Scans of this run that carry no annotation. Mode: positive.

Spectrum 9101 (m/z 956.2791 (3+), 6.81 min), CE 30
202.107 <24>
204.529 <5>
216.123 <33>
237.362 <5>
284.185 <11>
285.183 <13>
298.202 <8>
367.254 <8>
385.266 <6>
476.819 <8>
485.287 <16>
517.351 <5>
533.340 <8>
567.370 <9>
568.356 <8>
581.374 <5>
617.908 <9>
650.431 <7>
759.994 <12>
768.467 <8>
817.207 <7>
817.551 <8>
855.534 <7>
884.235 <8>
884.560 <6>
956.282 <100>
1051.638 <8>
1151.733 <8>
1266.753 <7>
1284.816 <8>
1285.334 <6>
1341.853 <10>
1342.350 <8>
1342.797 <6>
2521.132 <7>

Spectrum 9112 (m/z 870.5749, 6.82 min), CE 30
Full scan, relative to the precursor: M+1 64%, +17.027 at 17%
93.070 <16>
111.067 <16>
170.059 <58>
184.074 <100>
359.259 <24>
540.168 <15>
620.495 <16>
643.475 <75>
644.479 <15>

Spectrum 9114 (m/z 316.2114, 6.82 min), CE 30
68.993 <90>
88.111 <92>
92.003 <100>
111.044 <97>
117.015 <94>
242.099 <89>

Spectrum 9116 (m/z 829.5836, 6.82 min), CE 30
125.000 <2>
184.073 <100>
185.077 <20>
186.078 <11>

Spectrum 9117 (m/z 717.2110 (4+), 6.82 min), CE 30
202.107 <17>
216.124 <13>
285.182 <14>
334.727 <14>
426.278 <10>
427.350 <7>
476.319 <20>
476.818 <9>
485.285 <14>
717.213 <100>
868.572 <10>
894.882 <10>
1002.143 <9>
1151.753 <11>
1391.937 <9>

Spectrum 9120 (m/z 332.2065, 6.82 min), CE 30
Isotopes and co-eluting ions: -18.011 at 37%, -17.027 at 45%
59.996 <85>
104.799 <97>
139.303 <100>

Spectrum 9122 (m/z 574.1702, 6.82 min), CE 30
84.080 <36>
102.092 <51>
123.117 <100>
202.108 <76>
284.685 <38>
285.186 <51>

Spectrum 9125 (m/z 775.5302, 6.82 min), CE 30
86.096 <5>
125.985 <3>
146.982 <9>
184.073 <100>
293.212 <4>
298.279 <3>
330.132 <3>
554.783 <4>
592.441 <8>
659.035 <3>

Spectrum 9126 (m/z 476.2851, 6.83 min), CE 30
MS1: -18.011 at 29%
82.995 <96>
102.128 <100>
202.813 <92>
319.661 <88>
416.328 <90>

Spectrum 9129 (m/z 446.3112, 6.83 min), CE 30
60.042 <52>
88.112 <100>
90.064 <51>
201.004 <48>
206.105 <51>
422.978 <53>

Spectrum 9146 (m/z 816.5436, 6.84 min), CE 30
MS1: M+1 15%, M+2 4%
86.096 <5>
125.000 <3>
184.073 <100>
185.076 <24>
186.078 <15>

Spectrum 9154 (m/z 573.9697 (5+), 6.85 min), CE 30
199.805 <42>
312.698 <39>
573.970 <100>
1681.461 <46>
2168.162 <47>

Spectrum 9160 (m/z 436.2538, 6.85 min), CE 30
60.972 <35>
65.848 <27>
88.678 <29>
91.474 <32>
149.023 <100>
178.888 <30>

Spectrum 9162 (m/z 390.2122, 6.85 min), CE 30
149.023 <100>
167.035 <27>
269.820 <11>

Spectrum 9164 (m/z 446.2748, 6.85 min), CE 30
51.037 <43>
54.926 <44>
88.112 <100>
94.911 <36>
334.814 <46>
386.341 <69>
418.053 <40>

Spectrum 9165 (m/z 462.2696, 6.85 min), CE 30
81.908 <92>
88.112 <92>
89.503 <95>
151.413 <100>
221.335 <77>

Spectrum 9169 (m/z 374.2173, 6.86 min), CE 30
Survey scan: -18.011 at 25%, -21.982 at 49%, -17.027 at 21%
58.712 <67>
88.112 <100>
102.129 <72>
121.778 <84>
141.174 <73>

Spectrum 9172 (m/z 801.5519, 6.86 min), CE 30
86.096 <4>
125.000 <2>
184.073 <100>

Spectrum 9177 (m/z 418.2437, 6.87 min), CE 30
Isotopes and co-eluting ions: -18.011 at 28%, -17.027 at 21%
65.030 <87>
79.981 <84>
88.112 <100>
102.127 <99>
315.085 <90>

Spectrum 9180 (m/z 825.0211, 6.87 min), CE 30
93.070 <3>
135.116 <2>
146.982 <73>
184.073 <28>
185.077 <2>
335.258 <5>
463.221 <2>
487.221 <4>
619.472 <8>
620.477 <4>
641.454 <100>
642.457 <46>
765.445 <18>
766.449 <11>

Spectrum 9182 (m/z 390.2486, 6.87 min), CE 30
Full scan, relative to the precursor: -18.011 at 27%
62.023 <13>
71.086 <16>
147.052 <11>
149.023 <100>

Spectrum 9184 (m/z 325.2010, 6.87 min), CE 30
82.308 <93>
148.858 <100>

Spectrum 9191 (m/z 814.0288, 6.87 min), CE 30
86.096 <4>
125.000 <2>
184.073 <100>

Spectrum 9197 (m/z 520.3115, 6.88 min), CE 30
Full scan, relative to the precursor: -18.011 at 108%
57.219 <93>
69.238 <91>
259.306 <98>
503.165 <100>

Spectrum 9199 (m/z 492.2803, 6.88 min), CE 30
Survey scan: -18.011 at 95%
78.597 <78>
121.882 <93>
183.809 <87>
290.853 <85>
321.452 <100>

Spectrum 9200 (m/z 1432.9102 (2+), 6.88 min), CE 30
202.108 <30>
216.123 <40>
220.754 <33>
285.182 <60>
382.259 <29>
385.271 <45>
901.548 <30>
1165.565 <33>
1432.904 <100>

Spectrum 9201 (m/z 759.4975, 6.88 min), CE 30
141.972 <36>
184.073 <100>
202.108 <39>
618.522 <79>

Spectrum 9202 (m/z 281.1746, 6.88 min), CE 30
50.581 <46>
50.701 <47>
91.325 <50>
104.992 <100>
135.748 <54>
153.778 <56>
255.196 <51>

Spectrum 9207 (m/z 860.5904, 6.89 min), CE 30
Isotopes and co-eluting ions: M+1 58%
184.073 <100>
802.542 <5>

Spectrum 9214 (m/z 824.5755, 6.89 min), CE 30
93.070 <2>
146.982 <56>
184.073 <22>
335.259 <4>
487.222 <3>
619.473 <9>
641.454 <100>
642.458 <15>
765.446 <24>
766.445 <3>

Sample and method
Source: Caenorhabditis elegans
Instrument: Thermo Orbitrap ID-X Tribrid
Medium: NGM plates with OP50, 51 mM NaCl
Time: day 1 adult
Method: positive mode lipidomics, C18
Genotype: wild type
Material: whole worms (day 1 adults)
Run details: sample source: C.Elegans tissue
Project: Soma to neuron communication links stress adaptation to stress avoidance behavior
